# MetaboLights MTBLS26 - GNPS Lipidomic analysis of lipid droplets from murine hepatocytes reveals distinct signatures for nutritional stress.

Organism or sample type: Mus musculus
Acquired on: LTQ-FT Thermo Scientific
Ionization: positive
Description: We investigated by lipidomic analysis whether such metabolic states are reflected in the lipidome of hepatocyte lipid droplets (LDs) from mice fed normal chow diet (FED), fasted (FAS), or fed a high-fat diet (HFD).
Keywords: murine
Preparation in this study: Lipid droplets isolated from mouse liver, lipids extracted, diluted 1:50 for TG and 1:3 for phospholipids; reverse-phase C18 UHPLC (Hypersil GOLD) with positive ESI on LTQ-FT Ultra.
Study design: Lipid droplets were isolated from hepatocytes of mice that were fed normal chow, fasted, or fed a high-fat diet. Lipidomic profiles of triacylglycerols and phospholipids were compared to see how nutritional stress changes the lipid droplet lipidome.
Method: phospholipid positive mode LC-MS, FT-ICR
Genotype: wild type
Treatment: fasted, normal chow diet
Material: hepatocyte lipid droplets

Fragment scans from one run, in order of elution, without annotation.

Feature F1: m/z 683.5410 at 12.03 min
666.5282 1.000
364.3122 0.633
648.5460 0.456
648.0010 0.186
265.2576 0.180
285.2427 0.179
267.2316 0.154
351.0217 0.129
407.3477 0.124
665.3614 0.110
220.8305 0.064
363.3674 0.046
484.4163 0.043
512.6803 0.041
195.1370 0.039
420.2375 0.035
504.4979 0.032

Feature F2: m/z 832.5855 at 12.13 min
772.3807 1.000
550.3040 0.209
773.5057 0.193
522.3914 0.121
771.3892 0.096
504.3096 0.063
649.5477 0.048
647.4692 0.044
648.5259 0.032

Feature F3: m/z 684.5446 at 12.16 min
429.1206 1.000
341.0130 0.538
266.8600 0.121
641.5841 0.120
641.0558 0.114
355.0419 0.093
620.8182 0.049
350.2727 0.046
227.1818 0.044

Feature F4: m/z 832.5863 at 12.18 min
772.3412 1.000
773.6417 0.189
522.3946 0.156
771.5468 0.133
550.3890 0.124
773.0656 0.100
504.3178 0.099
648.4918 0.066
647.4360 0.062
646.4960 0.046
814.5847 0.040
551.3846 0.037
760.1655 0.032

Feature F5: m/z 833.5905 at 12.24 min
504.3914 1.000
650.4654 0.670
522.4510 0.531
773.0883 0.479
550.5002 0.475
546.4067 0.443
648.7498 0.372
523.3907 0.371
505.7157 0.272
815.7943 0.242
649.5975 0.232
281.0040 0.224
746.6464 0.205
503.0289 0.197
473.4420 0.188
551.5697 0.175
569.4088 0.132
774.4471 0.104
505.0969 0.096
773.8663 0.082
354.9542 0.070
549.8661 0.060

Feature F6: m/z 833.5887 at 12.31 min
773.4914 1.000
523.2714 0.649
772.9211 0.588
649.8787 0.517
551.6339 0.431
774.3999 0.352
569.6768 0.306
550.3161 0.296
522.3098 0.208
760.3854 0.192
504.4508 0.187
339.3501 0.177
648.5216 0.152
569.1673 0.150
650.4048 0.133
718.4547 0.107
666.5934 0.087
556.4113 0.085
770.4024 0.084
505.2205 0.081
568.3219 0.076
553.4903 0.074

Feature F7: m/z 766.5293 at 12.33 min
624.4434 1.000
625.4551 0.814
623.4981 0.142
707.3224 0.069

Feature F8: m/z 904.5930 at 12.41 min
604.5048 1.000
603.5842 0.284
844.5635 0.280
886.6488 0.242
602.4536 0.181
606.5082 0.103
886.1016 0.068
887.9432 0.066
601.5552 0.059
836.5408 0.059
870.0543 0.052
575.6986 0.051
478.3177 0.048
605.5983 0.046
706.4179 0.038
858.4919 0.038
576.4218 0.035

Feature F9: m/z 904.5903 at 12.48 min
604.5272 1.000
603.4509 0.453
886.5866 0.362
602.5355 0.252
606.4282 0.164
844.4997 0.116
630.5742 0.111
605.5894 0.091
648.3276 0.075
601.3171 0.064
623.5083 0.058
816.5699 0.050
339.2196 0.049
606.9426 0.035

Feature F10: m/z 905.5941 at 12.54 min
604.5574 1.000
605.5321 0.998
631.6935 0.229
603.7475 0.190
786.0004 0.181
859.5363 0.149
287.0861 0.144
590.4059 0.141
845.4799 0.109
602.2369 0.102
629.6843 0.087
818.4089 0.083
780.4086 0.080
887.8669 0.078
577.4037 0.069
804.7677 0.066
870.6831 0.064
575.3181 0.059
350.1818 0.038
478.4546 0.035
331.2727 0.033
468.5455 0.033

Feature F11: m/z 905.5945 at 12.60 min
605.4387 1.000
887.6633 0.564
604.5422 0.511
603.5623 0.334
577.4193 0.223
287.1117 0.157
631.4927 0.151
845.7715 0.080
648.6884 0.080
809.7642 0.064
606.5977 0.059
479.1374 0.056
598.3243 0.053
607.5002 0.048
478.2233 0.048

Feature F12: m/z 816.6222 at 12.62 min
757.3068 1.000
675.5187 0.842
799.8036 0.323
772.6306 0.250
799.1356 0.224
627.2336 0.180
519.4056 0.146
633.5087 0.127
539.4019 0.092
782.1818 0.061
456.4546 0.053
674.9091 0.051
575.2728 0.050

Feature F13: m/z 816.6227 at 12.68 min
675.5161 1.000
757.3581 0.822
631.5412 0.206
633.5971 0.177
799.8058 0.142
781.6383 0.130
753.6878 0.116
184.0909 0.033

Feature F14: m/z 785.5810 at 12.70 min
184.0674 1.000
185.0802 0.306
186.0833 0.167

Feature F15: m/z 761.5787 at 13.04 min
184.0517 1.000
185.0300 0.326
186.0300 0.196

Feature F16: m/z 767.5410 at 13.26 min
626.3926 1.000
669.9050 0.437
625.6016 0.243
511.2942 0.183
626.9793 0.117
493.2952 0.105
534.6282 0.103
482.3105 0.048

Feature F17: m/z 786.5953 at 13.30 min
184.0528 1.000
743.3600 0.500
185.0011 0.330
186.0604 0.170
645.2885 0.093
645.8123 0.055

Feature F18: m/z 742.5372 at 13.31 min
601.5984 1.000
269.9334 0.213
486.5012 0.142
600.4105 0.032

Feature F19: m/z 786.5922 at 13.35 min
184.1637 1.000
185.0064 0.335
743.3847 0.283
645.3787 0.114
186.2002 0.091

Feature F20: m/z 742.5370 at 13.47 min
601.6512 1.000
601.0994 0.579
444.4648 0.211
644.8139 0.153

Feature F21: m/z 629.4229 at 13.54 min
342.2713 1.000
341.2562 0.777
343.2571 0.274
269.1639 0.071
270.2635 0.053

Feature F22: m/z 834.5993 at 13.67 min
524.4053 1.000
774.3801 0.985
550.3419 0.870
775.5145 0.759
506.4347 0.705
747.2733 0.637
526.2402 0.285
536.5516 0.203
552.0446 0.202
649.3772 0.201
802.7563 0.179
522.2455 0.154
504.3543 0.134
267.1327 0.129
736.5164 0.112
450.5528 0.110
640.7435 0.110
207.8338 0.085
339.2655 0.082
627.6840 0.082
574.5380 0.075
383.2740 0.074

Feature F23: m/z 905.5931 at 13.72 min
605.5120 1.000
604.3962 0.494
887.8619 0.411
603.4839 0.287
577.5922 0.182
623.4173 0.138
579.6364 0.083
638.4545 0.066
607.6364 0.056
606.7273 0.055

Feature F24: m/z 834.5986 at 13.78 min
550.3397 1.000
747.5754 0.487
524.2346 0.387
506.3177 0.363
775.4307 0.272
651.2100 0.245
649.3669 0.237
208.0915 0.232
627.5383 0.188
568.1398 0.180
475.9356 0.122
774.7377 0.116
568.6560 0.094
773.9877 0.086
522.4188 0.086
535.3900 0.081
227.2308 0.073
530.4228 0.063
817.1772 0.059
341.3323 0.058
799.2255 0.054
816.5963 0.051

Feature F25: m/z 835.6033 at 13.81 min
550.2163 1.000
524.2665 0.772
551.3533 0.497
552.2646 0.311
506.3589 0.287
507.2324 0.278
525.3502 0.256
650.5241 0.211
652.3957 0.208
522.5483 0.201
775.5557 0.174
776.6924 0.171
651.4753 0.118
577.8224 0.100
379.3772 0.088
748.5510 0.088
504.2791 0.084
737.7031 0.084
649.2166 0.076
507.7708 0.075
568.1493 0.073
547.8940 0.054

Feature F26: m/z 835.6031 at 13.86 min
550.3849 1.000
551.4290 0.596
524.3912 0.579
506.3359 0.416
650.3224 0.319
568.3007 0.307
525.1351 0.244
650.9581 0.152
775.5156 0.122
207.9794 0.113
507.4818 0.096
569.5265 0.086
652.2778 0.086
494.2700 0.084
649.4006 0.051
552.1527 0.050
525.6866 0.049
508.3162 0.045
523.3630 0.044

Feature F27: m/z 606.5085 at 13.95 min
589.3851 1.000
571.4346 0.288
337.1919 0.101
311.1909 0.040
309.1429 0.033
335.3217 0.030

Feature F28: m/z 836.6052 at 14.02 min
551.3976 1.000
552.1983 0.859
651.5058 0.589
793.7198 0.556
208.0016 0.363
768.5013 0.245
524.2271 0.233
525.4722 0.219
508.3875 0.174
653.4047 0.159
749.6646 0.139
526.5251 0.139
262.0925 0.130
185.9950 0.127
506.2776 0.112
487.3467 0.109
568.9565 0.104
554.1532 0.104
507.0666 0.098
509.3728 0.081
569.5267 0.073
341.2706 0.069

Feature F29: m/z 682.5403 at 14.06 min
337.2176 1.000
665.4857 0.631
311.1591 0.160
647.4053 0.142
385.2411 0.109
293.1878 0.090
573.5284 0.052
339.3547 0.034

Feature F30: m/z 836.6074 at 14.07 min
552.1855 1.000
651.2399 0.915
508.3854 0.345
551.5554 0.342
738.5928 0.321
506.6096 0.310
524.4869 0.249
777.7079 0.232
526.2361 0.208
793.6732 0.186
207.9644 0.168
749.5437 0.157
487.3084 0.150
792.9309 0.135
570.1503 0.132
186.0798 0.118
525.1842 0.095
819.3330 0.091
549.4459 0.083
554.5214 0.082
550.3834 0.069
651.9660 0.065

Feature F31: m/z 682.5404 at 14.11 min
337.2154 1.000
665.4630 0.633
311.2066 0.136
647.3999 0.133
385.2227 0.114
293.1563 0.090
573.4404 0.045
339.2081 0.037

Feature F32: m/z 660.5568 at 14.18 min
615.7078 1.000
597.5533 0.521
356.9556 0.260
625.5583 0.231
335.3166 0.212
464.3124 0.126
643.9460 0.110
338.1276 0.107
252.9615 0.096
337.4152 0.096
288.3190 0.086
642.7273 0.059
547.1818 0.041

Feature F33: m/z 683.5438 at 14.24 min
666.4564 1.000
337.2265 0.822
338.1978 0.750
311.2293 0.179
648.3342 0.179
312.1681 0.108
386.2060 0.077
293.2798 0.049
294.3074 0.049
385.2344 0.047
574.5265 0.044
340.3972 0.030

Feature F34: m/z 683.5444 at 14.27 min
666.4157 1.000
337.1978 0.967
338.2105 0.938
648.4444 0.272
312.2158 0.249
311.1703 0.157
386.2592 0.152
385.2296 0.146
574.4156 0.105
293.1826 0.067
294.2385 0.063
310.1714 0.052
227.1899 0.045
556.3005 0.045
263.2188 0.038
223.2814 0.031
269.3079 0.030

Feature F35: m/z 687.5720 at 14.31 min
351.1494 1.000
407.1529 0.456
359.1422 0.234
337.1985 0.150
670.5734 0.081
652.4714 0.072
366.2192 0.072

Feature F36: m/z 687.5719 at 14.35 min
351.1670 1.000
407.1967 0.463
359.1732 0.243
337.2900 0.141
670.4073 0.132
366.3728 0.059
652.3964 0.053
385.1822 0.033
383.2969 0.030

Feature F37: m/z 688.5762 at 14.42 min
352.1446 1.000
351.1436 0.671
408.2047 0.484
407.1730 0.338
360.3148 0.174
359.2829 0.127
337.2662 0.102
337.8998 0.048
357.1425 0.038
383.1632 0.031

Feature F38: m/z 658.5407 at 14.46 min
337.2193 1.000
641.4709 0.534
319.2037 0.410
359.3465 0.255
339.1695 0.224
623.6255 0.166
196.1739 0.145
501.2277 0.133
642.0451 0.106
401.0047 0.106
549.5057 0.090
300.3240 0.081
507.1384 0.080
311.3152 0.079
640.9536 0.077
517.5037 0.070
335.0000 0.036
176.9091 0.030

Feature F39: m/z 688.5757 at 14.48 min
351.1508 1.000
352.1946 0.961
408.2977 0.834
407.2639 0.511
359.1392 0.153
337.2524 0.147
360.2187 0.121
338.2155 0.085
353.0899 0.057
653.0510 0.030

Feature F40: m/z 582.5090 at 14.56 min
547.4163 1.000
285.3535 0.833
337.2472 0.531
565.3470 0.516
564.2789 0.366
326.3166 0.128
311.3145 0.097
490.3717 0.087
563.6858 0.076

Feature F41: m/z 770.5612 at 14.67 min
629.4271 1.000
628.4990 0.192
627.3940 0.104
342.2586 0.062

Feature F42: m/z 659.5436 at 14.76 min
642.4528 1.000
360.7391 0.325
305.1797 0.268
252.0047 0.239
624.4020 0.123
284.9478 0.100
390.1363 0.067
547.3636 0.047

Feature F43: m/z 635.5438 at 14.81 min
618.4232 1.000
600.4217 0.292
338.3253 0.123
337.2485 0.070
617.4317 0.033

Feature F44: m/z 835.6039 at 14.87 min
775.3959 1.000
776.4749 0.499
524.2276 0.366
506.3238 0.323
550.2548 0.278
507.3936 0.230
651.5192 0.129
551.3450 0.112
525.2535 0.089
774.1744 0.062
650.5160 0.038
569.5537 0.036
629.6536 0.032
652.5856 0.031
568.2594 0.031

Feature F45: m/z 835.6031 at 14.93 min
776.3795 1.000
775.3926 0.574
551.1680 0.304
507.5777 0.300
569.2076 0.118
342.3174 0.111
651.7399 0.103
652.7139 0.097
506.3297 0.083
525.4599 0.074
506.8381 0.073
492.4494 0.059

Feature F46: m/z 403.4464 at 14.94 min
385.3526 1.000
311.2796 0.856
367.2393 0.402
191.1417 0.164
245.1790 0.139
343.2169 0.125
211.1805 0.124
347.8557 0.107
187.1405 0.101
261.2249 0.092
319.3082 0.091
387.0513 0.091
183.1462 0.088
293.0909 0.040
235.1818 0.039
203.1818 0.036
315.3636 0.035
143.0000 0.033
149.0909 0.033

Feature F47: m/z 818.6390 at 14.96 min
677.4626 1.000
184.1390 0.164
550.3475 0.105
775.6165 0.046
573.5693 0.040

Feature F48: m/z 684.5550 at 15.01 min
667.5214 1.000
649.4540 0.337
337.1649 0.240
387.2342 0.202
405.0895 0.100
484.5910 0.096
339.3178 0.095
429.1304 0.095
539.2754 0.074
465.0329 0.058
445.0407 0.052
225.2196 0.045
408.7737 0.044
497.7723 0.039

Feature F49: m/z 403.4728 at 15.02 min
385.3095 1.000
311.2477 0.379
329.2328 0.273
248.9965 0.177
293.0466 0.120
333.3555 0.098
305.2228 0.072
367.3569 0.069
187.1291 0.065
251.3170 0.059
275.1327 0.058
268.9600 0.056
189.1393 0.053
199.1298 0.053
227.0454 0.050
386.7737 0.047
109.1307 0.046

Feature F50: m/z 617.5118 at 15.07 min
599.4328 1.000
525.3689 0.165
543.4370 0.109
519.3607 0.073
505.3754 0.069
533.2795 0.050
507.4054 0.039
491.3264 0.039
339.2057 0.038
547.4196 0.037
561.4156 0.033
261.1961 0.032

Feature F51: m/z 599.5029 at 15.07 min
319.2087 1.000
337.2405 0.713
263.1856 0.687
543.4174 0.610
525.3875 0.508
245.1889 0.380
317.2007 0.253
507.4138 0.250
175.1220 0.192
163.1150 0.184
161.1262 0.170
339.2225 0.158
581.5078 0.145
189.1206 0.136
147.0824 0.129
177.1000 0.123
159.1331 0.105
438.3565 0.099
301.2553 0.098
335.2849 0.086
283.1992 0.086
243.2084 0.086

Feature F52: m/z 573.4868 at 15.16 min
499.4235 1.000
319.1891 0.854
517.3525 0.845
263.1559 0.693
337.1924 0.634
311.1986 0.607
237.1854 0.581
313.2169 0.483
245.2168 0.441
481.4050 0.404
555.4297 0.316
317.2591 0.292
175.1217 0.277
339.2003 0.273
135.1083 0.246
149.1098 0.244
219.1590 0.241
163.0979 0.234
161.1119 0.200
261.2297 0.168
147.0814 0.160
189.1480 0.153

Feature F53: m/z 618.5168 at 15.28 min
600.4382 1.000
599.4608 0.761
526.4146 0.182
525.4092 0.157
543.4069 0.120
544.4357 0.115
519.3615 0.077
520.3922 0.076
533.3685 0.066
505.3249 0.065
534.4188 0.061
506.3983 0.055
491.3734 0.044
339.2197 0.040
582.5388 0.038
507.4863 0.037
562.4721 0.036
547.4490 0.035
508.3954 0.032
561.4302 0.032
548.4886 0.030

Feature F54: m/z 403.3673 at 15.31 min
385.2577 1.000
311.2728 0.949
329.3295 0.892
293.3432 0.386
305.3047 0.294
319.3613 0.276
367.3255 0.229
291.2172 0.211
261.1786 0.209
277.2444 0.206
227.1441 0.178
347.3224 0.164
211.0671 0.155
263.2701 0.133
333.3085 0.129
199.1918 0.112
131.0878 0.108
187.1042 0.100
297.2927 0.099
181.1906 0.090
163.1371 0.086
201.1930 0.079

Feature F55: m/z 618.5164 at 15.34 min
600.4557 1.000
599.4774 0.701
526.4134 0.160
525.4575 0.148
544.4566 0.127
543.4706 0.099
519.3651 0.082
520.3786 0.073
505.3987 0.069
534.3804 0.062
506.3609 0.054
533.3643 0.051
508.4283 0.042
562.4163 0.039
491.3378 0.036
492.3700 0.034
582.4175 0.033
339.2447 0.032
547.4349 0.031
561.4236 0.031

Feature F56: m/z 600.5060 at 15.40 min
319.2323 1.000
263.1982 0.573
337.2126 0.472
525.3970 0.314
245.2031 0.312
543.3976 0.308
526.4200 0.299
320.2352 0.270
544.3881 0.265
163.1217 0.219
175.1241 0.197
317.2316 0.189
339.2404 0.182
264.1504 0.176
189.1328 0.167
507.4321 0.160
161.0833 0.145
149.0975 0.144
338.2347 0.141
147.0846 0.120
508.4161 0.118
177.1535 0.118

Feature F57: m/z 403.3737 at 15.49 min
385.2037 1.000
311.3333 0.965
329.2907 0.673
305.2722 0.535
347.2841 0.416
367.3240 0.370
319.3395 0.275
269.1801 0.236
293.2043 0.197
333.2726 0.132
277.2350 0.118
170.9985 0.093
229.2770 0.084
133.0959 0.069
287.3156 0.062
201.2269 0.061
191.2140 0.060
235.0264 0.059
225.2326 0.054
187.0502 0.051
163.1299 0.050
168.8638 0.045

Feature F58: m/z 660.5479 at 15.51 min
643.4103 1.000
314.2583 0.298
313.1300 0.204
625.4665 0.173
315.2552 0.162
312.1710 0.119
294.2481 0.078
337.2040 0.052
311.1591 0.046
363.2956 0.036
339.2160 0.036

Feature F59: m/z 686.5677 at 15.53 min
385.3132 1.000
339.1106 0.925
338.4021 0.667
340.3147 0.649
668.5445 0.561
411.4337 0.553
355.1650 0.532
313.2101 0.431
428.9213 0.325
431.0876 0.277
228.0786 0.247
640.4070 0.215
387.4106 0.149
352.2232 0.143
315.2363 0.128
601.4033 0.109
334.3636 0.051

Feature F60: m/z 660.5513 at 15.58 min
643.4826 1.000
314.1482 0.218
313.2069 0.187
387.3656 0.080
625.5148 0.079
311.3056 0.074
315.2619 0.070
312.2758 0.067
386.4488 0.043
385.4023 0.036
363.1965 0.033
227.2187 0.031

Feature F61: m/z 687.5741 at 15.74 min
670.6010 1.000
314.2981 0.192
341.1922 0.172
340.2659 0.155
652.5486 0.122
339.1849 0.082
389.0176 0.067
338.4116 0.067
337.1168 0.062
316.0663 0.061
181.9880 0.048
229.2004 0.047
503.3528 0.046
407.4500 0.042
531.5024 0.035
548.5488 0.034

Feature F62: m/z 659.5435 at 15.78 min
313.2440 1.000
314.2253 0.774
642.3740 0.685
311.1670 0.222
312.2233 0.191
294.1642 0.176
386.2692 0.147
624.3566 0.126
293.1913 0.121
385.2321 0.092
641.1967 0.037
227.1275 0.036

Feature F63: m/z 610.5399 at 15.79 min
313.2218 1.000
575.4108 0.871
337.1985 0.504
593.3223 0.335
354.9859 0.316
339.1648 0.093
311.1841 0.088
263.2023 0.052
592.6431 0.050
245.3059 0.031
